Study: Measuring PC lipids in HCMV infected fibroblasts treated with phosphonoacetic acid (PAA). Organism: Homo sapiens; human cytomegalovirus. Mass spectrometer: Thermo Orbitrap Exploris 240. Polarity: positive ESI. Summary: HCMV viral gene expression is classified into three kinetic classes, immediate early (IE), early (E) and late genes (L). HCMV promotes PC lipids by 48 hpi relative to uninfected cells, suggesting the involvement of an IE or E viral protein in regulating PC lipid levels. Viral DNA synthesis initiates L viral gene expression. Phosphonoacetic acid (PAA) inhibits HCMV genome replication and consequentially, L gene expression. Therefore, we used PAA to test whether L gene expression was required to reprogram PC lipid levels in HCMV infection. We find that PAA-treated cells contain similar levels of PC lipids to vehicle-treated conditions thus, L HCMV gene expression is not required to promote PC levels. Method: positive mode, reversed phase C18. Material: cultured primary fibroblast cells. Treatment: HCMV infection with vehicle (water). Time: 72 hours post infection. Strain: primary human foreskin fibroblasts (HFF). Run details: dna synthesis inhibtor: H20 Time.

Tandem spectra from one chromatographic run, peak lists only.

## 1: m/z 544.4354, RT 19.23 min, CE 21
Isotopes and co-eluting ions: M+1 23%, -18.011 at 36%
[78.9667, 57]
[107.0975, 61]
[167.9932, 63]
[227.0831, 100]
[488.4212, 57]

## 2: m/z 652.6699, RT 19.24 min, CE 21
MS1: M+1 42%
[88.1120, 100]
[89.1154, 20]
[101.0551, 14]
[158.9645, 20]
[165.1298, 14]
[166.9394, 12]
[169.0799, 13]
[193.0557, 14]
[295.9197, 15]
[618.5938, 16]

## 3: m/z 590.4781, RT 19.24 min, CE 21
[93.0806, 12]
[102.1278, 100]
[245.7265, 18]
[330.6595, 13]

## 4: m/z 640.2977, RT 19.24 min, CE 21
[102.1277, 100]
[116.0613, 17]
[327.9293, 15]
[336.9551, 17]
[389.7851, 19]
[399.1230, 18]
[534.2784, 17]
[638.2631, 20]

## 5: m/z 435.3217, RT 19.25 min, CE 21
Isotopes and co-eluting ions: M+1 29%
[146.8993, 37]
[168.9607, 39]
[197.2527, 45]
[233.8806, 39]
[253.0253, 40]
[365.2678, 39]
[435.3250, 100]

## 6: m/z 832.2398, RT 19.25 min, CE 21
[105.0086, 5]
[114.9207, 5]
[170.1904, 8]
[190.8696, 5]
[221.0845, 14]
[281.0517, 8]
[299.0620, 17]
[305.9973, 6]
[341.0194, 6]
[355.0696, 62]
[359.0282, 7]
[405.2915, 5]
[415.0362, 9]
[420.9532, 6]
[429.0887, 7]
[602.6800, 5]
[625.0262, 6]
[832.2399, 100]

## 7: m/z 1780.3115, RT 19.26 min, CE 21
[162.1764, 74]
[181.5599, 86]
[188.3378, 81]
[201.3580, 75]
[221.3495, 87]
[270.0179, 77]
[278.8350, 83]
[302.9418, 96]
[408.1669, 92]
[448.8559, 100]
[476.1845, 95]
[490.2432, 87]
[501.4081, 88]
[749.4031, 94]
[908.6906, 92]

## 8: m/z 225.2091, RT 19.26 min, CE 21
[88.1119, 8]
[100.1121, 74]
[102.1278, 100]
[117.9510, 7]

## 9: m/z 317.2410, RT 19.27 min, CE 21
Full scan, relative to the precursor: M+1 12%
[102.1276, 100]
[128.0125, 10]
[157.1281, 9]
[272.3149, 10]
[303.0517, 10]

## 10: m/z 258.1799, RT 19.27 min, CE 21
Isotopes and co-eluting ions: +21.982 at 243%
[101.9422, 4]
[196.0058, 6]
[258.1789, 100]

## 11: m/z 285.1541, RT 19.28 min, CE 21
[93.1016, 7]
[116.9662, 28]
[159.0129, 40]
[201.0602, 36]
[203.0301, 7]
[203.0849, 33]
[241.0907, 13]
[243.1069, 52]
[285.1541, 100]

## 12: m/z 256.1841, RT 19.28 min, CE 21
[88.0756, 1]
[125.1073, 1]
[174.1062, 1]
[194.0092, 4]
[256.1841, 100]

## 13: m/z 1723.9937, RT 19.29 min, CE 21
[160.0279, 79]
[292.4395, 83]
[360.9809, 70]
[484.4575, 100]
[940.5845, 82]
[1187.5833, 75]
[1532.0699, 88]

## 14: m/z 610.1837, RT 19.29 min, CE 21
[281.0510, 10]
[299.0612, 13]
[335.4073, 11]
[355.0697, 86]
[537.5324, 18]
[610.1837, 100]

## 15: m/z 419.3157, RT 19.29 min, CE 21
[57.0701, 73]
[71.0855, 100]
[116.0353, 56]
[124.8380, 55]
[149.0229, 83]
[151.0605, 76]
[210.9930, 58]
[211.2080, 64]
[419.3113, 64]

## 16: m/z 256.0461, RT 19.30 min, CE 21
[125.1071, 9]
[194.0092, 52]
[256.0462, 100]

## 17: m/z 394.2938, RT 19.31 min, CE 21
[54.9842, 34]
[60.0093, 41]
[75.0883, 44]
[98.9758, 42]
[114.9386, 39]
[123.0658, 38]
[140.8445, 35]
[149.0236, 50]
[151.0288, 35]
[202.0896, 53]
[209.1174, 100]
[238.7919, 39]
[258.0425, 35]
[352.0022, 42]
[367.9057, 43]
[384.4187, 38]
[394.2948, 57]

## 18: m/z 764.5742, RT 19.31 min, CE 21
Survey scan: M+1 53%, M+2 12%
[102.1276, 100]
[764.5738, 39]

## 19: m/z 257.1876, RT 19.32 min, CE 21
[173.0286, 1]
[194.0093, 1]
[195.0126, 3]
[233.7605, 1]
[257.1875, 100]

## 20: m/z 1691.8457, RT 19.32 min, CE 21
[187.6849, 76]
[444.2718, 95]
[549.4255, 88]
[553.2330, 100]
[901.2852, 89]
[1234.1577, 94]

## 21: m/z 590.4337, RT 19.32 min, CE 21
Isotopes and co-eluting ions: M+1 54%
[102.1278, 100]
[109.1218, 15]
[162.1414, 13]
[408.9038, 19]
[590.4288, 33]

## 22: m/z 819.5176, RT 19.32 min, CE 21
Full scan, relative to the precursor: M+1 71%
[156.1380, 50]
[156.1747, 100]
[270.2365, 52]

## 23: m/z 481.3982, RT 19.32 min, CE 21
[318.7927, 20]
[333.2967, 7]
[349.9391, 6]
[363.7898, 100]
[381.8003, 34]
[422.8388, 65]
[440.8531, 10]

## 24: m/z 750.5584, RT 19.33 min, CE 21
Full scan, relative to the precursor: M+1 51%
[88.1120, 100]
[750.5580, 55]

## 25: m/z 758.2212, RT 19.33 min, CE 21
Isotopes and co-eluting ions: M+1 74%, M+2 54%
[81.0886, 3]
[123.9269, 2]
[149.0448, 11]
[167.0549, 3]
[221.0852, 6]
[225.0425, 5]
[239.0947, 6]
[281.0513, 13]
[286.7552, 3]
[299.0619, 24]
[341.0187, 8]
[355.0694, 10]
[359.0291, 11]
[415.0366, 11]
[429.0878, 13]
[503.1070, 10]
[542.4700, 3]
[758.2214, 100]

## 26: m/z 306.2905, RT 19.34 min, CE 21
[53.0540, 7]
[71.9420, 7]
[97.9320, 7]
[106.9467, 6]
[171.8119, 8]
[306.2911, 100]

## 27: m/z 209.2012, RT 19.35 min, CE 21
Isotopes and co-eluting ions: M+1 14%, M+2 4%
[149.0233, 4]
[167.0341, 1]
[209.2010, 100]

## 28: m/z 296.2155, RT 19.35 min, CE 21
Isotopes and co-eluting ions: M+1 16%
[125.1072, 20]
[207.1855, 44]
[296.2153, 100]

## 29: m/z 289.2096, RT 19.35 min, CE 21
[55.9500, 8]
[71.0937, 9]
[88.1121, 100]
[213.9742, 10]
[217.2171, 8]
[220.0525, 9]

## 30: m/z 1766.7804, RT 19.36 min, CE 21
[152.5829, 80]
[176.2546, 66]
[180.2251, 81]
[301.7386, 66]
[358.9828, 79]
[362.7587, 72]
[407.0001, 76]
[444.9229, 64]
[449.7683, 67]
[1498.0236, 100]
[1646.9119, 84]

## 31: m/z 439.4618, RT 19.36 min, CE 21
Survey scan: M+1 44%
[63.0622, 100]
[85.8246, 94]
[91.5308, 89]
[126.5753, 91]
[435.0934, 87]

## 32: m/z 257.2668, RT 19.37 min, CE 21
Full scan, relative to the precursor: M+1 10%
[146.9537, 1]
[184.1009, 1]
[195.0129, 3]
[196.0047, 1]
[257.2668, 100]

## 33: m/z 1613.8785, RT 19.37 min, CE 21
[154.3784, 74]
[171.4010, 70]
[181.0157, 87]
[254.5275, 100]
[475.7345, 75]
[478.0024, 78]
[498.6512, 82]
[525.7410, 89]
[589.3190, 94]
[942.4701, 86]
[943.1517, 78]
[1187.8024, 93]

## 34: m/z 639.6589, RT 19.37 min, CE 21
[101.8966, 15]
[102.1278, 100]
[103.1311, 17]
[168.0546, 12]
[211.0330, 15]
[264.2233, 14]
[309.0562, 16]
[405.1711, 15]
[407.9338, 14]
[609.9078, 15]
[639.6539, 33]

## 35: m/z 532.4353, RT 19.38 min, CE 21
[142.1227, 100]
[154.0763, 23]
[165.8708, 24]
[227.9178, 28]
[264.1537, 26]
[281.3334, 26]

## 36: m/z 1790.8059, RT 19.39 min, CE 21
[162.0364, 97]
[189.5367, 86]
[265.5439, 95]
[285.5562, 92]
[309.7531, 100]
[459.7263, 97]
[483.0039, 99]

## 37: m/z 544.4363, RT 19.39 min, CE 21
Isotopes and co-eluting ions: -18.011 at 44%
[71.9689, 54]
[78.0431, 46]
[201.1081, 49]
[227.0833, 100]
[252.8103, 46]

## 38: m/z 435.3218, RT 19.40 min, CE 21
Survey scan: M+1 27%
[266.1090, 31]
[268.9394, 31]
[358.7566, 31]
[372.6850, 28]
[435.3253, 100]

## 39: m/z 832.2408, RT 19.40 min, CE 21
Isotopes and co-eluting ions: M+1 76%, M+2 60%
[149.0449, 6]
[170.1909, 5]
[221.0842, 14]
[225.0426, 6]
[239.0951, 9]
[281.0512, 9]
[285.0092, 6]
[299.0623, 15]
[355.0697, 54]
[359.0276, 11]
[415.0378, 7]
[514.8680, 6]
[564.7190, 5]
[832.2386, 100]

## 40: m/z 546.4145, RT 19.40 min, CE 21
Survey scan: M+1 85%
[70.9824, 21]
[109.8862, 20]
[156.1384, 70]
[174.0478, 23]
[175.9166, 21]
[203.0854, 100]
[204.1848, 22]
